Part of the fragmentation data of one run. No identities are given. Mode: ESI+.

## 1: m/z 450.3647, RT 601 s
55.0560 [0.04]
57.0352 [0.02]
57.0715 [0.02]
60.0825 [0.13]
67.0560 [0.13]
69.0717 [0.04]
79.0560 [0.02]
81.0718 [0.14]
85.0303 [0.61]
86.0984 [0.04]
91.0561 [0.01]
93.0717 [0.03]
95.0876 [0.13]
104.1088 [0.02]
109.1033 [0.05]
125.0018 [0.01]
144.1038 [0.03]
147.1189 [0.01]
184.0758 [0.01]
429.2214 [0.04]
429.7218 [0.03]
450.3643 [1.00]

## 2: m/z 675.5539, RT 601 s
60.0825 [0.08]
71.0748 [0.03]
86.0984 [0.36]
98.9861 [0.03]
104.1090 [0.03]
125.0019 [0.23]
184.0762 [1.00]
675.5533 [0.53]

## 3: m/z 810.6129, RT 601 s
60.0825 [0.08]
71.0748 [0.05]
86.0984 [0.39]
98.9861 [0.03]
104.1089 [0.03]
125.0020 [0.26]
184.0762 [1.00]
810.6121 [0.59]

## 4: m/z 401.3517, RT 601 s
57.0352 [0.02]
57.0716 [0.03]
60.0825 [0.11]
85.0304 [1.00]
86.0337 [0.20]
86.0984 [0.03]
144.1043 [0.02]
184.0761 [0.04]
380.2594 [0.02]
401.3514 [0.81]

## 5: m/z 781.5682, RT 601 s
57.0716 [0.03]
60.0825 [0.09]
67.0560 [0.05]
71.0748 [0.06]
71.0874 [0.02]
81.0718 [0.05]
86.0984 [0.51]
87.1017 [0.06]
95.0873 [0.04]
98.9861 [0.04]
104.1090 [0.04]
125.0019 [0.26]
146.9840 [0.18]
184.0762 [1.00]
185.0796 [0.10]
781.5655 [0.98]

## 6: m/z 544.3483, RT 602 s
60.0825 [0.08]
71.0747 [0.03]
86.0983 [0.37]
98.9860 [0.03]
104.1090 [0.07]
125.0020 [0.24]
184.0762 [1.00]
544.3478 [0.73]

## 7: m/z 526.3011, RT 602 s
53.0402 [0.01]
55.0559 [0.02]
57.0352 [0.01]
62.0618 [0.12]
67.0561 [0.08]
69.0715 [0.01]
79.0561 [0.07]
81.0718 [0.05]
86.0980 [0.01]
91.0562 [0.08]
93.0718 [0.06]
95.0876 [0.03]
98.9863 [0.04]
105.0720 [0.05]
107.0876 [0.02]
109.1030 [0.01]
117.0721 [0.03]
119.0878 [0.03]
121.1031 [0.01]
129.0719 [0.01]
131.0878 [0.03]
133.1033 [0.02]
143.0876 [0.01]
145.1031 [0.02]
147.1187 [0.01]
157.1036 [0.01]
159.1191 [0.01]
169.1045 [0.01]
171.1194 [0.01]
185.1356 [0.01]
293.2308 [0.01]
311.2401 [0.01]
354.2845 [0.01]
385.2794 [0.08]
508.2900 [0.16]
526.3008 [1.00]

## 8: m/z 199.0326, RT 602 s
55.9361 [0.06]
74.0983 [0.16]
78.9989 [0.09]
88.9701 [0.03]
97.0096 [0.21]
100.0778 [0.04]
106.9940 [0.43]
125.0046 [1.00]
128.9528 [0.11]
130.0099 [0.06]
135.9476 [0.04]
146.9636 [0.08]
148.0208 [0.11]
153.9583 [0.03]
158.0053 [0.45]
158.9641 [0.04]
169.9798 [0.02]
176.0161 [0.35]
176.9751 [0.03]
199.0323 [0.02]

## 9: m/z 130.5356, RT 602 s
56.0512 [0.04]
60.9883 [0.04]
67.9366 [0.08]
70.0667 [0.03]
71.9310 [0.03]
72.9389 [0.02]
74.0256 [0.02]
74.0985 [0.02]
75.0279 [0.03]
78.9990 [0.11]
84.0463 [0.45]
84.0827 [0.57]
85.0088 [0.31]
85.0498 [0.03]
85.0666 [0.02]
85.0860 [0.02]
86.0619 [0.04]
88.0061 [0.05]
89.9418 [0.03]
93.0390 [0.03]
94.0141 [0.08]
97.0097 [1.00]
102.0149 [0.03]
102.0567 [0.02]
108.0249 [0.21]
112.0776 [0.02]
120.0256 [0.46]
125.9631 [0.07]
126.9742 [0.03]
128.9536 [0.02]

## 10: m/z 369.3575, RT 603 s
55.0560 [0.06]
57.0717 [0.07]
67.0560 [0.10]
69.0717 [0.09]
71.0874 [0.04]
79.0562 [0.04]
81.0718 [0.16]
83.0874 [0.08]
91.0562 [0.06]
93.0720 [0.08]
95.0875 [0.20]
97.1032 [0.05]
98.0079 [0.05]
105.0719 [0.09]
107.0875 [0.09]
109.1032 [0.17]
111.1187 [0.03]
119.0875 [0.08]
121.1034 [0.08]
123.1191 [0.05]
133.1033 [0.08]
135.1189 [0.12]
147.1191 [0.22]
149.1345 [0.06]
159.1190 [0.03]
161.1349 [0.14]
163.1504 [0.02]
175.1511 [0.05]
189.1668 [0.04]
201.1666 [0.03]
203.1826 [0.02]
215.1837 [0.03]
233.2302 [0.03]
243.2141 [0.02]
259.2449 [0.02]
369.3571 [1.00]

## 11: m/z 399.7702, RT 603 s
57.0716 [0.03]
60.0825 [0.10]
85.0304 [1.00]
184.0760 [0.02]

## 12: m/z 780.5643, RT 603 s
57.0716 [0.03]
60.0825 [0.08]
67.0560 [0.04]
71.0748 [0.07]
71.0873 [0.02]
81.0718 [0.05]
86.0984 [0.49]
95.0874 [0.05]
98.9860 [0.03]
104.1090 [0.03]
125.0019 [0.24]
146.9840 [0.16]
184.0762 [0.90]
780.5638 [1.00]

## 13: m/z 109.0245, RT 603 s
67.0559 [0.03]
74.9994 [0.04]
77.0029 [0.08]
78.0006 [0.06]
86.0083 [1.00]
87.0060 [0.53]
95.0136 [0.11]
96.0113 [0.07]
98.0154 [0.11]
109.0246 [0.04]

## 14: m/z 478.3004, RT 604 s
55.0559 [0.07]
56.0512 [0.02]
57.0352 [0.03]
57.0716 [0.07]
62.0618 [0.19]
67.0560 [0.15]
69.0717 [0.08]
71.0748 [0.08]
71.0874 [0.04]
79.0561 [0.04]
81.0718 [0.17]
83.0874 [0.05]
85.1031 [0.02]
86.0984 [0.46]
91.0562 [0.03]
93.0719 [0.05]
95.0875 [0.14]
97.1032 [0.03]
98.9862 [0.07]
105.0720 [0.02]
107.0876 [0.03]
109.1033 [0.05]
119.0878 [0.02]
121.1033 [0.03]
123.1190 [0.02]
125.0020 [0.13]
135.1191 [0.02]
155.0129 [0.02]
163.0180 [0.14]
181.0287 [0.03]
184.0763 [0.04]
306.2837 [0.05]
337.2786 [0.31]
419.2615 [0.05]
460.2889 [0.26]
478.3020 [1.00]

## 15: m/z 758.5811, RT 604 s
60.0825 [0.09]
71.0748 [0.04]
86.0984 [0.38]
98.9862 [0.03]
104.1090 [0.03]
125.0020 [0.24]
184.0762 [1.00]
758.5803 [0.66]

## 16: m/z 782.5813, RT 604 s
60.0825 [0.08]
71.0748 [0.04]
86.0984 [0.40]
98.9861 [0.03]
104.1091 [0.02]
125.0020 [0.24]
184.0763 [1.00]
782.5806 [0.63]

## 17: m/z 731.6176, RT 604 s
60.0825 [0.08]
71.0747 [0.04]
86.0984 [0.38]
98.9863 [0.03]
104.1090 [0.04]
125.0020 [0.24]
184.0763 [1.00]
185.0798 [0.03]
731.6226 [0.50]

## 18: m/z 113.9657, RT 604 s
68.0513 [0.38]
68.9083 [0.05]
72.0462 [0.06]
72.0826 [0.04]
72.9389 [1.00]
79.0562 [0.05]
83.0875 [0.07]
86.0618 [0.10]
86.0732 [0.35]
90.9496 [0.40]
91.0031 [0.29]
100.0080 [0.13]
104.0835 [0.08]
108.9603 [0.07]
113.9658 [0.25]

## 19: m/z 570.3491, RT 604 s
55.0559 [0.02]
58.0669 [0.08]
58.9967 [0.04]
59.0747 [0.11]
60.0826 [0.12]
67.0561 [0.04]
71.0748 [0.04]
76.0234 [0.22]
81.0718 [0.02]
84.0462 [0.02]
86.0984 [0.37]
95.0877 [0.02]
98.9862 [0.02]
104.1090 [0.57]
109.1034 [0.02]
116.0183 [0.03]
125.0019 [0.15]
130.0519 [0.03]
142.0341 [0.02]
162.0245 [0.03]
179.0512 [0.02]
184.0762 [0.78]
222.0925 [0.03]
238.0873 [0.02]
256.0978 [0.06]
312.1252 [0.04]
331.1075 [0.03]
412.2161 [0.03]
415.2025 [0.06]
428.2128 [0.02]
570.3453 [1.00]

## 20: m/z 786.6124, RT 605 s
60.0825 [0.09]
71.0748 [0.04]
86.0984 [0.41]
98.9862 [0.04]
104.1090 [0.03]
125.0020 [0.24]
184.0763 [1.00]
185.0798 [0.03]
786.6103 [0.63]

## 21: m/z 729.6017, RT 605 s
60.0825 [0.08]
71.0748 [0.04]
86.0984 [0.37]
98.9862 [0.03]
104.1091 [0.04]
125.0020 [0.24]
184.0763 [1.00]
729.6017 [0.55]

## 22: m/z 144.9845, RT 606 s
62.9308 [0.25]
71.0510 [0.07]
85.0302 [0.02]
99.0461 [0.23]
103.9573 [0.05]
121.9682 [1.00]
127.0410 [0.08]
144.9843 [0.16]

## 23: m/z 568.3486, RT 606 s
60.0825 [0.17]
67.0560 [0.02]
71.0748 [0.06]
79.0562 [0.02]
86.0984 [0.50]
91.0561 [0.02]
98.9861 [0.03]
104.1090 [0.75]
125.0019 [0.25]
184.0762 [0.76]
550.3366 [0.02]
568.3481 [1.00]

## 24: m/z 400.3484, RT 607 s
57.0351 [0.02]
57.0716 [0.06]
60.0825 [0.11]
67.0560 [0.03]
71.0872 [0.03]
79.0560 [0.03]
81.0718 [0.03]
85.0303 [1.00]
86.0983 [0.07]
93.0717 [0.03]
95.0873 [0.03]
104.1089 [0.02]
144.1038 [0.03]
184.0762 [0.07]
214.9432 [0.04]
256.0067 [0.08]
370.2505 [0.09]
370.7535 [0.03]
371.2534 [0.02]
379.2573 [0.13]
379.7575 [0.04]
380.2610 [0.02]
388.2620 [0.03]
390.7658 [0.03]
391.2656 [0.03]
400.3480 [0.69]

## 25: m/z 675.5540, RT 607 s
60.0825 [0.08]
71.0748 [0.03]
86.0984 [0.35]
98.9861 [0.03]
104.1090 [0.03]
125.0020 [0.25]
184.0762 [1.00]
675.5533 [0.52]

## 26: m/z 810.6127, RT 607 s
60.0825 [0.09]
71.0748 [0.05]
86.0984 [0.39]
98.9861 [0.03]
104.1090 [0.03]
125.0019 [0.25]
184.0762 [1.00]
810.6118 [0.65]

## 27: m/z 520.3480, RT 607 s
60.0825 [0.15]
67.0560 [0.03]
69.0716 [0.02]
71.0748 [0.06]
81.0717 [0.03]
86.0984 [0.46]
98.9860 [0.02]
104.1090 [0.69]
125.0019 [0.24]
184.0762 [0.88]
502.3377 [0.02]
520.3475 [1.00]

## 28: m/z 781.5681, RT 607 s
56.0512 [0.02]
57.0716 [0.03]
60.0825 [0.08]
67.0560 [0.04]
71.0748 [0.06]
81.0718 [0.04]
86.0983 [0.44]
87.1016 [0.05]
95.0875 [0.03]
98.9862 [0.03]
104.1089 [0.04]
125.0019 [0.24]
146.9841 [0.16]
184.0762 [0.86]
185.0798 [0.09]
781.5653 [1.00]

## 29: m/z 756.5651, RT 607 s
60.0825 [0.08]
71.0748 [0.04]
86.0984 [0.41]
98.9862 [0.03]
104.1091 [0.04]
125.0019 [0.24]
184.0762 [1.00]
756.5643 [0.67]

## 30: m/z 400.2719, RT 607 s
57.0352 [0.03]
57.0716 [0.06]
60.0825 [0.11]
67.0560 [0.03]
71.0873 [0.03]
79.0561 [0.03]
81.0716 [0.03]
85.0303 [1.00]
86.0984 [0.09]
93.0718 [0.03]
95.0875 [0.03]
104.1090 [0.03]
144.1041 [0.03]
184.0761 [0.11]
214.9433 [0.05]
256.0069 [0.10]
264.2729 [0.02]
370.2512 [0.09]
370.7534 [0.04]
379.2558 [0.16]
379.7581 [0.08]
380.2601 [0.04]
388.2612 [0.02]
390.7644 [0.05]
391.2661 [0.03]
400.2748 [0.02]

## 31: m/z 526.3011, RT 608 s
56.8932 [0.01]
60.0827 [0.01]
62.0618 [0.11]
67.0560 [0.07]
69.0716 [0.02]
79.0561 [0.09]
81.0715 [0.05]
86.0982 [0.03]
91.0563 [0.10]
93.0715 [0.04]
95.0872 [0.04]
98.9859 [0.04]
104.1090 [0.01]
105.0724 [0.02]
107.0875 [0.02]
117.0716 [0.04]
119.0879 [0.02]
121.1033 [0.01]
129.0715 [0.02]
131.0873 [0.04]
133.1033 [0.02]
143.0876 [0.02]
145.1029 [0.01]
147.1179 [0.01]
157.1040 [0.02]
352.8922 [0.01]
385.2777 [0.08]
421.0145 [0.01]
508.2897 [0.15]
526.2998 [1.00]

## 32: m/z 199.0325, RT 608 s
55.9361 [0.05]
74.0983 [0.18]
78.9989 [0.10]
88.9704 [0.03]
97.0096 [0.22]
100.0776 [0.04]
106.9940 [0.41]
120.0257 [0.02]
125.0046 [1.00]
128.9529 [0.09]
130.0101 [0.07]
135.9474 [0.03]
146.9637 [0.08]
148.0208 [0.11]
153.9582 [0.03]
158.0053 [0.45]
158.9639 [0.04]
176.0161 [0.38]
176.9742 [0.03]
199.0320 [0.03]

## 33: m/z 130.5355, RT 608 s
56.0511 [0.08]
57.0717 [0.03]
60.9881 [0.03]
67.9367 [0.06]
71.9313 [0.04]
72.0825 [0.04]
72.9389 [0.02]
76.0033 [0.02]
76.9675 [0.02]
78.9990 [0.11]
84.0464 [0.45]
84.0827 [0.58]
85.0088 [0.28]
85.0859 [0.03]
86.0619 [0.03]
88.0061 [0.04]
93.0387 [0.04]
93.0770 [0.02]
94.0141 [0.07]
97.0096 [1.00]
108.0249 [0.19]
119.9527 [0.03]
120.0257 [0.41]
125.9637 [0.04]

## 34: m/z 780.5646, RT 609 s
57.0716 [0.03]
60.0825 [0.07]
67.0561 [0.04]
71.0748 [0.06]
71.0873 [0.02]
81.0717 [0.04]
86.0984 [0.50]
95.0875 [0.04]
98.9861 [0.03]
104.1091 [0.03]
125.0019 [0.25]
146.9840 [0.17]
184.0762 [0.93]
780.5638 [1.00]

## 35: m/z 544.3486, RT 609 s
60.0825 [0.15]
71.0748 [0.06]
86.0984 [0.43]
91.0562 [0.02]
98.9862 [0.02]
104.1090 [0.71]
125.0019 [0.22]
184.0762 [0.80]
526.3373 [0.02]
544.3477 [1.00]

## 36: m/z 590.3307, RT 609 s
60.0825 [0.04]
67.0561 [0.03]
71.0746 [0.03]
79.0560 [0.03]
81.0717 [0.02]
86.0983 [0.18]
91.0562 [0.02]
93.0717 [0.02]
95.0875 [0.01]
104.1090 [0.59]
105.0720 [0.01]
146.9840 [0.13]
385.2791 [0.02]
407.2600 [0.02]
531.2563 [0.11]
590.3300 [1.00]

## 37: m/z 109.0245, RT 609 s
67.0560 [0.03]
70.9437 [0.02]
74.9995 [0.03]
77.0029 [0.07]
78.0006 [0.03]
86.0083 [1.00]
87.0060 [0.35]
95.0137 [0.13]
96.0111 [0.03]
98.0155 [0.12]
109.0247 [0.06]

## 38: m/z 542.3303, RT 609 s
55.0559 [0.01]
60.0825 [0.04]
67.0561 [0.03]
69.0717 [0.02]
71.0747 [0.03]
81.0718 [0.04]
86.0984 [0.16]
93.0719 [0.01]
95.0875 [0.03]
104.1091 [0.58]
146.9840 [0.15]
337.2784 [0.05]
439.2277 [0.01]
483.2552 [0.18]
542.3299 [1.00]

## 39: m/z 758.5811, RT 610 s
60.0825 [0.08]
71.0748 [0.03]
86.0984 [0.34]
98.9861 [0.03]
104.1090 [0.03]
125.0020 [0.22]
184.0762 [1.00]
758.5803 [0.52]

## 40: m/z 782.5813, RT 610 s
60.0825 [0.09]
71.0748 [0.04]
86.0984 [0.39]
98.9862 [0.03]
104.1090 [0.02]
125.0020 [0.24]
184.0763 [1.00]
782.5807 [0.63]

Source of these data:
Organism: Homo sapiens
Study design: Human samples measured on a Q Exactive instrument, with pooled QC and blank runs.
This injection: method: Q Exactive
Dataset: data grenoble-08-06-2020-blabla
MassIVE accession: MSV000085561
